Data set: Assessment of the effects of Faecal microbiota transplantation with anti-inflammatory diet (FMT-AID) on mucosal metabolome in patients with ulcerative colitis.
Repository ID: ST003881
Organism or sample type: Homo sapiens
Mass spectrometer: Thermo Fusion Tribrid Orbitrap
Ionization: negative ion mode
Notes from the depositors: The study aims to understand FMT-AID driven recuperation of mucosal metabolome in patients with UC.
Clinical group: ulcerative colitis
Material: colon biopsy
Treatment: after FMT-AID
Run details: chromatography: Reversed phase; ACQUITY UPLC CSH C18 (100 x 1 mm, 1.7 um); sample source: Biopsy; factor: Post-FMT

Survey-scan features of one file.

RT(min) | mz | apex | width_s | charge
11.11 | 480.3098 | 1.6e5 | 11 | 1
11.11 | 135.0823 | 2.9e4 | 12 | -
11.11 | 325.2385 | 1.7e4 | 21 | -
11.11 | 135.0839 | 1.5e4 | 9 | -
11.11 | 135.3330 | 1.2e4 | 7 | -
11.14 | 590.3465 | 1.6e5 | 11 | 1
11.14 | 947.6122 | 1.1e5 | 9 | -
11.14 | 452.2563 | 2.7e4 | 12 | -
11.14 | 537.0010 | 1.7e4 | 9 | -
11.14 | 543.6919 | 1.6e4 | 9 | -
11.14 | 580.4944 | 1.5e4 | 14 | -
11.14 | 453.3000 | 1.3e4 | 7 | -
11.16 | 502.2941 | 1.6e5 | 11 | -
11.16 | 653.4058 | 3.1e4 | 9 | -
11.16 | 640.3468 | 2.0e4 | 9 | -
11.16 | 113.0692 | 1.6e4 | 7 | -
11.16 | 453.2627 | 1.4e4 | 30 | -
11.16 | 300.0345 | 1.3e4 | 36 | -
11.19 | 419.2806 | 7.5e4 | 7 | 1
11.19 | 556.3285 | 6.2e4 | 20 | 1
11.19 | 513.3224 | 4.9e4 | 11 | 1
11.19 | 520.2659 | 4.6e4 | 9 | -
11.19 | 452.3896 | 2.7e4 | 5 | -
11.19 | 313.2750 | 2.4e4 | 9 | -
11.19 | 373.2750 | 2.1e4 | 7 | -
11.19 | 512.3371 | 1.6e4 | 11 | -
11.19 | 286.0358 | 1.3e4 | 69 | -
11.22 | 655.4220 | 7.4e4 | 7 | 1
11.22 | 701.4275 | 7.3e4 | 7 | 1
11.22 | 424.2838 | 7.2e4 | 7 | -
11.22 | 295.2280 | 6.5e4 | 12 | 1
11.22 | 443.2781 | 6.1e4 | 7 | -
11.22 | 449.2676 | 5.8e4 | 116 | -
11.22 | 423.2520 | 3.6e4 | 125 | -
11.22 | 381.1742 | 2.5e4 | 11 | -
11.22 | 468.1829 | 1.2e4 | 12 | -
11.22 | 771.5193 | 1.0e4 | 60 | -
11.22 | 325.1957 | 1.0e4 | 20 | -
11.22 | 178.9773 | 9.6e3 | 20 | -
11.25 | 896.6397 | 1.0e5 | 7 | -
